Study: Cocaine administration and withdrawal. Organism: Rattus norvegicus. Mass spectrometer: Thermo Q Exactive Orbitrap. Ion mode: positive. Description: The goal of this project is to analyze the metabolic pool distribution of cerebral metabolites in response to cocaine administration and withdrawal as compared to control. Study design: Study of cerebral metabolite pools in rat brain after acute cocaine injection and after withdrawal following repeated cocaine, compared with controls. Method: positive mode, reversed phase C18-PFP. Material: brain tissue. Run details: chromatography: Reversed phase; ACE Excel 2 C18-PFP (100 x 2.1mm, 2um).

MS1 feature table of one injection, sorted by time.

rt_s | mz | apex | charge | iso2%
329 | 613.5 | 3.0e4 | - | -
329 | 290.1 | 5.4e4 | - | -
329 | 531.6 | 3.7e4 | - | -
330 | 375.4 | 1.0e5 | - | -
330 | 200.2 | 4.3e4 | - | -
330 | 269.0 | 3.7e4 | - | -
330 | 164.3 | 3.5e4 | - | -
330 | 88.2 | 3.0e4 | - | -
330 | 444.3 | 2.9e4 | - | -
330 | 438.3 | 2.8e4 | - | -
331 | 443.5 | 4.1e4 | - | -
331 | 492.2 | 3.7e4 | - | -
331 | 648.6 | 3.1e4 | - | -
331 | 350.2 | 2.6e4 | - | -
331 | 429.4 | 3.5e4 | - | -
332 | 257.0 | 4.9e4 | - | -
332 | 642.2 | 1.2e5 | 1 | 17
332 | 351.3 | 7.8e4 | - | -
332 | 331.3 | 5.5e4 | - | -
332 | 661.4 | 5.3e4 | 1 | -
332 | 329.2 | 3.8e4 | - | -
332 | 356.3 | 3.3e4 | - | -
332 | 665.4 | 2.9e4 | - | -
332 | 145.2 | 8.5e4 | - | -
332 | 496.5 | 7.2e4 | - | -
332 | 681.0 | 5.8e4 | - | -
332 | 663.5 | 5.7e4 | 1 | -
332 | 420.2 | 5.6e4 | 1 | -
332 | 425.4 | 4.7e4 | 1 | -
332 | 430.3 | 4.2e4 | - | -
332 | 345.5 | 4.1e4 | - | -
332 | 464.2 | 3.2e4 | - | -
332 | 157.2 | 3.0e4 | - | -
332 | 518.5 | 3.0e4 | 1 | -
332 | 413.4 | 3.0e4 | - | -
332 | 591.3 | 3.0e4 | - | -
332 | 686.6 | 3.0e4 | - | -
332 | 424.4 | 2.8e4 | - | -
332 | 172.2 | 2.8e4 | - | -
332 | 454.4 | 2.7e4 | - | -
332 | 468.3 | 2.7e4 | - | -
332 | 313.2 | 2.7e4 | - | -
333 | 332.1 | 1.2e5 | 1 | -
333 | 315.1 | 7.1e4 | - | -
333 | 337.3 | 5.2e4 | - | -
333 | 297.3 | 4.2e4 | - | -
333 | 385.4 | 3.9e4 | - | -
333 | 380.3 | 3.7e4 | - | -
333 | 336.3 | 3.2e4 | - | -
333 | 330.1 | 6.8e4 | - | -
333 | 379.3 | 6.4e4 | - | -
333 | 292.2 | 3.8e4 | - | -
333 | 335.3 | 3.6e4 | - | -
334 | 680.1 | 8.3e4 | - | -
334 | 779.6 | 2.8e4 | - | -
334 | 544.4 | 6.2e4 | - | -
334 | 861.5 | 2.9e4 | - | -
334 | 626.6 | 2.8e4 | - | -
334 | 657.3 | 2.7e4 | - | -
335 | 317.4 | 1.2e5 | - | -
335 | 636.2 | 1.2e5 | 1 | -
335 | 677.9 | 8.0e4 | 1 | -
335 | 641.4 | 7.8e4 | - | -
335 | 300.4 | 7.7e4 | - | -
335 | 303.4 | 5.4e4 | - | -
335 | 615.4 | 3.7e4 | - | -
335 | 270.4 | 2.7e4 | - | -
335 | 316.2 | 9.3e4 | - | -
335 | 355.3 | 8.1e4 | - | -
335 | 638.2 | 5.3e4 | - | -
335 | 318.2 | 4.8e4 | - | -
335 | 635.4 | 4.8e4 | - | -
335 | 357.3 | 4.1e4 | - | -
335 | 659.2 | 2.8e4 | - | -
335 | 731.2 | 2.7e4 | - | -
335 | 645.4 | 2.7e4 | 1 | -
336 | 422.2 | 9.0e4 | 1 | -
336 | 427.4 | 7.8e4 | 1 | -
336 | 282.7 | 4.3e4 | - | -
336 | 654.0 | 3.7e4 | - | -
336 | 449.7 | 3.5e4 | - | -
336 | 694.2 | 3.4e4 | - | -
336 | 624.5 | 3.3e4 | 1 | -
336 | 296.2 | 9.3e4 | - | -
336 | 301.3 | 7.7e4 | 1 | -
336 | 335.3 | 7.5e4 | - | -
336 | 692.1 | 7.4e4 | - | -
336 | 337.3 | 5.5e4 | - | -
336 | 333.2 | 5.1e4 | - | -
336 | 279.2 | 4.1e4 | 1 | -
336 | 612.4 | 4.0e4 | - | -
336 | 297.3 | 3.7e4 | - | -
336 | 873.5 | 3.6e4 | - | -
337 | 360.2 | 3.0e4 | - | -
337 | 271.3 | 3.1e4 | - | -
338 | 456.3 | 6.5e4 | 1 | -
338 | 256.4 | 3.9e4 | - | -
338 | 368.7 | 2.8e4 | - | -
339 | 398.1 | 5.5e4 | - | -
339 | 403.4 | 2.9e4 | - | -
339 | 340.4 | 3.2e4 | - | -
339 | 346.2 | 9.2e4 | - | -
339 | 563.1 | 8.8e4 | - | -
339 | 343.1 | 7.7e4 | - | -
339 | 565.3 | 7.2e4 | 1 | 29
339 | 351.4 | 5.0e4 | - | -
339 | 903.6 | 4.9e4 | - | -
339 | 341.1 | 4.7e4 | - | -
339 | 553.2 | 4.4e4 | - | -
339 | 593.4 | 4.2e4 | - | -
339 | 760.4 | 4.1e4 | - | -
339 | 356.2 | 3.3e4 | - | -
339 | 876.5 | 3.2e4 | 1 | -
339 | 464.6 | 3.1e4 | - | -
339 | 864.6 | 3.0e4 | - | -
339 | 622.4 | 2.9e4 | 1 | -
339 | 656.2 | 2.7e4 | - | -
339 | 697.5 | 2.7e4 | - | -
340 | 648.6 | 1.2e5 | - | -
340 | 344.9 | 8.2e4 | - | -
340 | 718.3 | 7.8e4 | 1 | -
340 | 336.4 | 6.5e4 | - | -
340 | 325.2 | 4.6e4 | - | -
340 | 738.3 | 2.9e4 | - | -
340 | 344.2 | 7.1e4 | - | -
340 | 347.6 | 6.2e4 | - | -
340 | 352.4 | 4.5e4 | - | -
340 | 710.2 | 4.3e4 | - | -
340 | 882.5 | 2.8e4 | - | -
340 | 552.5 | 2.7e4 | - | -
341 | 708.3 | 6.0e4 | 1 | -
341 | 331.2 | 5.2e4 | - | -
341 | 684.0 | 4.1e4 | - | -
341 | 288.1 | 3.4e4 | - | -
341 | 881.6 | 3.0e4 | - | -
341 | 655.4 | 2.7e4 | - | -
341 | 872.5 | 5.2e4 | - | -
341 | 361.2 | 4.9e4 | - | -
341 | 305.3 | 4.8e4 | - | -
341 | 359.3 | 4.1e4 | - | -
341 | 662.4 | 3.3e4 | - | -
342 | 363.2 | 2.8e4 | - | -
342 | 693.2 | 5.3e4 | - | -
342 | 881.8 | 4.2e4 | - | -
342 | 521.6 | 2.7e4 | - | -
343 | 642.4 | 6.5e4 | - | -
343 | 736.8 | 4.7e4 | - | -
343 | 690.5 | 3.1e4 | - | -
343 | 887.5 | 3.1e4 | - | -
343 | 592.4 | 2.8e4 | - | -
343 | 655.1 | 2.8e4 | - | -
343 | 337.3 | 8.0e4 | 1 | -
343 | 339.3 | 4.6e4 | - | -
343 | 616.5 | 4.5e4 | - | -
343 | 615.6 | 3.7e4 | - | -
343 | 614.5 | 3.6e4 | - | -
343 | 303.3 | 3.4e4 | - | -
343 | 367.1 | 3.2e4 | - | -
343 | 664.4 | 3.0e4 | - | -
343 | 298.2 | 3.0e4 | - | -
344 | 348.3 | 1.2e5 | - | -
344 | 353.3 | 1.1e5 | - | -
344 | 315.1 | 6.2e4 | - | -
344 | 878.7 | 4.6e4 | 1 | -
344 | 860.4 | 4.5e4 | - | -
344 | 366.2 | 4.0e4 | - | -
344 | 613.7 | 3.9e4 | - | -
344 | 453.3 | 3.7e4 | - | -
344 | 586.3 | 2.7e4 | - | -
344 | 167.1 | 1.1e5 | - | -
344 | 850.5 | 2.9e4 | - | -
344 | 905.8 | 2.8e4 | - | -
345 | 191.2 | 6.0e4 | - | -
345 | 103.2 | 4.2e4 | - | -
345 | 538.3 | 3.7e4 | - | -
345 | 104.3 | 8.1e4 | - | -
345 | 129.2 | 3.6e4 | - | -
345 | 282.8 | 3.4e4 | - | -
346 | 95.8 | 5.2e4 | - | -
346 | 780.2 | 3.8e4 | - | -
346 | 781.3 | 3.3e4 | - | -
346 | 372.2 | 3.2e4 | - | -
346 | 388.4 | 3.2e4 | - | -
346 | 380.6 | 1.2e5 | - | -
346 | 381.4 | 6.1e4 | - | -
346 | 361.2 | 5.3e4 | - | -
346 | 355.1 | 2.8e4 | - | -
346 | 308.2 | 3.9e4 | - | -
347 | 300.2 | 1.2e5 | 1 | -
347 | 329.3 | 3.2e4 | - | -
347 | 363.2 | 3.0e4 | - | -
348 | 315.2 | 6.1e4 | 1 | -
349 | 332.1 | 4.2e4 | - | -
349 | 462.3 | 2.7e4 | - | -
349 | 96.1 | 5.4e4 | - | -
349 | 797.7 | 4.4e4 | 1 | 23
350 | 796.4 | 3.9e4 | - | -
350 | 744.6 | 3.0e4 | - | -
351 | 822.4 | 1.1e5 | - | -
351 | 374.9 | 7.3e4 | - | -
351 | 641.5 | 4.8e4 | - | -
351 | 744.3 | 3.9e4 | - | -
351 | 632.3 | 3.6e4 | - | -
351 | 654.1 | 3.5e4 | - | -
351 | 288.2 | 3.4e4 | - | -
351 | 639.6 | 2.7e4 | - | -
351 | 598.3 | 5.4e4 | - | -
351 | 408.3 | 4.8e4 | - | -
351 | 284.3 | 4.7e4 | - | -
351 | 633.3 | 4.0e4 | 1 | -
351 | 615.4 | 3.7e4 | 1 | -
351 | 860.1 | 3.7e4 | - | -
351 | 824.5 | 3.3e4 | 1 | -
351 | 592.4 | 3.2e4 | - | -
351 | 466.2 | 3.1e4 | - | -
351 | 95.5 | 3.1e4 | - | -
351 | 601.5 | 3.1e4 | - | -
351 | 904.7 | 3.0e4 | 1 | -
351 | 461.3 | 2.9e4 | - | -
351 | 674.7 | 2.9e4 | - | -
351 | 647.4 | 2.9e4 | - | -
351 | 583.0 | 2.9e4 | - | -
351 | 635.5 | 2.6e4 | - | -
352 | 416.7 | 1.0e5 | - | -
352 | 614.0 | 8.4e4 | - | -
352 | 815.8 | 6.5e4 | 1 | 23
352 | 922.5 | 5.5e4 | 1 | -
352 | 406.3 | 5.0e4 | - | -
352 | 809.7 | 4.2e4 | - | -
352 | 397.0 | 4.0e4 | - | -
352 | 612.3 | 3.5e4 | - | -
352 | 875.5 | 3.0e4 | - | -
352 | 374.1 | 3.0e4 | - | -
352 | 582.4 | 2.8e4 | - | -
352 | 467.1 | 2.7e4 | - | -
352 | 797.4 | 2.7e4 | - | -
352 | 901.6 | 2.6e4 | 1 | -
352 | 898.5 | 1.2e5 | 1 | -
352 | 848.5 | 7.1e4 | 1 | -
352 | 669.1 | 5.2e4 | 1 | -
352 | 793.2 | 2.7e4 | 1 | -
352 | 882.0 | 4.3e4 | - | -
352 | 368.5 | 3.9e4 | - | -
352 | 593.4 | 3.7e4 | - | -
352 | 857.3 | 3.6e4 | - | -
352 | 821.8 | 2.8e4 | - | -
352 | 851.4 | 2.7e4 | 1 | -
353 | 609.4 | 8.5e4 | - | -
353 | 823.4 | 6.6e4 | - | -
353 | 373.1 | 5.3e4 | - | -
353 | 372.3 | 4.6e4 | - | -
353 | 591.4 | 4.1e4 | - | -
353 | 407.5 | 3.7e4 | - | -
353 | 865.5 | 3.3e4 | - | -
353 | 617.6 | 3.2e4 | - | -
353 | 853.7 | 3.0e4 | - | -
353 | 641.2 | 2.8e4 | - | -
353 | 478.9 | 2.6e4 | - | -
353 | 369.3 | 1.2e5 | - | -
353 | 621.1 | 8.0e4 | 1 | -
353 | 716.3 | 7.0e4 | 1 | -
353 | 619.5 | 6.5e4 | - | -
353 | 802.8 | 4.6e4 | - | -
353 | 827.7 | 4.3e4 | 1 | -
353 | 618.4 | 4.2e4 | - | -
353 | 603.4 | 3.7e4 | - | -
353 | 615.7 | 3.1e4 | - | -
353 | 948.6 | 3.1e4 | - | -
353 | 415.4 | 3.0e4 | - | -
353 | 907.2 | 2.7e4 | 1 | -
353 | 637.8 | 2.7e4 | - | -
353 | 727.6 | 2.7e4 | 1 | -
354 | 610.3 | 9.2e4 | 1 | -
354 | 948.9 | 5.7e4 | - | -
354 | 491.8 | 4.4e4 | - | -
354 | 615.3 | 3.8e4 | - | -
354 | 359.2 | 1.1e5 | 1 | -
354 | 393.4 | 7.9e4 | 1 | -
354 | 976.9 | 3.2e4 | 1 | -
355 | 751.8 | 4.7e4 | - | -
355 | 750.9 | 3.3e4 | - | -
355 | 738.4 | 7.3e4 | - | -
357 | 693.5 | 2.6e4 | - | -
358 | 882.4 | 5.3e4 | 1 | -
358 | 452.7 | 2.8e4 | - | -
358 | 433.2 | 2.8e4 | - | -
359 | 409.4 | 1.0e5 | - | -
359 | 495.4 | 9.8e4 | - | -
359 | 440.0 | 7.1e4 | - | -
359 | 881.7 | 3.6e4 | - | -
359 | 274.3 | 3.5e4 | - | -
359 | 801.0 | 3.0e4 | - | -
359 | 680.6 | 2.8e4 | - | -
359 | 816.5 | 2.7e4 | - | -
359 | 619.3 | 1.2e5 | - | -
359 | 826.6 | 9.3e4 | 1 | -
359 | 153.2 | 6.6e4 | - | -
359 | 265.1 | 6.4e4 | 1 | -
359 | 459.3 | 4.5e4 | - | -
359 | 947.7 | 3.4e4 | - | -
359 | 852.7 | 2.9e4 | - | -
360 | 428.4 | 1.1e5 | - | -
360 | 604.3 | 1.1e5 | - | -
360 | 506.3 | 9.3e4 | - | -
360 | 438.7 | 8.2e4 | - | -
360 | 496.0 | 7.5e4 | - | -
360 | 825.8 | 7.4e4 | - | -
360 | 439.7 | 6.7e4 | - | -
360 | 429.6 | 6.6e4 | 1 | -
360 | 687.6 | 6.2e4 | - | -
360 | 689.9 | 5.7e4 | - | -
360 | 742.3 | 5.7e4 | 1 | -
360 | 686.5 | 5.1e4 | - | -
360 | 948.2 | 4.9e4 | - | -
360 | 408.6 | 4.5e4 | - | -
360 | 927.2 | 4.3e4 | - | -
360 | 421.6 | 4.2e4 | - | -
360 | 885.3 | 4.0e4 | - | -
360 | 888.7 | 3.8e4 | - | -
360 | 734.4 | 3.6e4 | - | -
360 | 911.7 | 3.5e4 | - | -
360 | 468.2 | 3.0e4 | - | -
360 | 929.4 | 3.0e4 | - | -
360 | 971.8 | 2.9e4 | - | -
360 | 895.2 | 2.8e4 | - | -
360 | 703.2 | 2.8e4 | 1 | -
360 | 694.7 | 2.6e4 | - | -
360 | 802.6 | 1.3e5 | - | -
360 | 688.3 | 8.1e4 | 1 | -
360 | 900.5 | 6.5e4 | - | -
360 | 690.6 | 4.6e4 | - | -
360 | 525.6 | 3.0e4 | - | -
360 | 828.2 | 2.8e4 | - | -
360 | 534.9 | 2.7e4 | - | -
361 | 691.6 | 4.3e4 | - | -
361 | 529.4 | 2.7e4 | - | -
361 | 428.7 | 3.7e4 | - | -
361 | 283.9 | 2.8e4 | - | -
361 | 312.8 | 5.2e4 | - | -
361 | 551.1 | 3.4e4 | - | -
361 | 312.0 | 3.3e4 | - | -
361 | 422.3 | 3.2e4 | - | -
361 | 320.8 | 3.1e4 | - | -
361 | 378.4 | 2.8e4 | - | -
361 | 553.9 | 2.7e4 | - | -
362 | 96.2 | 1.1e5 | - | -
362 | 282.1 | 1.0e5 | - | -
362 | 607.5 | 5.3e4 | - | -
362 | 273.0 | 5.2e4 | - | -
362 | 268.0 | 5.0e4 | - | -
362 | 538.2 | 4.5e4 | 1 | -
362 | 391.0 | 4.3e4 | - | -
362 | 424.4 | 3.7e4 | - | -
362 | 861.4 | 3.5e4 | - | -
362 | 254.2 | 3.4e4 | - | -
362 | 392.9 | 3.1e4 | - | -
362 | 537.4 | 2.8e4 | - | -
362 | 245.0 | 2.8e4 | - | -
362 | 371.1 | 2.7e4 | - | -
362 | 311.2 | 2.7e4 | - | -
362 | 304.0 | 2.7e4 | - | -
362 | 470.2 | 2.6e4 | - | -
362 | 200.9 | 1.2e5 | - | -
362 | 334.7 | 1.0e5 | 1 | 29
362 | 314.7 | 8.6e4 | - | -
362 | 274.1 | 8.3e4 | - | -
362 | 326.1 | 6.8e4 | - | -
362 | 313.9 | 6.8e4 | - | -
362 | 256.2 | 6.2e4 | - | -
362 | 160.4 | 6.0e4 | - | -
362 | 313.1 | 5.6e4 | - | -
362 | 271.0 | 5.1e4 | - | -
362 | 550.2 | 4.1e4 | - | -
362 | 260.9 | 4.1e4 | - | -
362 | 191.1 | 4.0e4 | - | -
362 | 192.2 | 3.9e4 | - | -
362 | 193.0 | 3.9e4 | - | -
362 | 262.1 | 3.8e4 | - | -
362 | 302.0 | 3.6e4 | - | -
362 | 277.0 | 3.2e4 | - | -
362 | 229.1 | 3.2e4 | - | -
362 | 317.8 | 3.1e4 | - | -
362 | 384.8 | 3.0e4 | - | -
362 | 356.1 | 2.9e4 | - | -
362 | 357.0 | 2.8e4 | - | -
362 | 564.9 | 2.7e4 | - | -
362 | 296.3 | 2.7e4 | - | -
362 | 540.3 | 2.6e4 | - | -
362 | 390.2 | 2.6e4 | - | -
363 | 274.8 | 1.2e5 | - | -
363 | 262.8 | 1.1e5 | - | -
363 | 300.4 | 1.0e5 | - | -
363 | 203.1 | 9.4e4 | - | -
363 | 254.8 | 7.1e4 | - | -
363 | 281.8 | 6.3e4 | - | -
363 | 242.9 | 5.9e4 | - | -
363 | 249.0 | 5.1e4 | - | -
363 | 396.9 | 5.0e4 | - | -
363 | 536.3 | 4.1e4 | - | -
363 | 316.8 | 4.0e4 | - | -
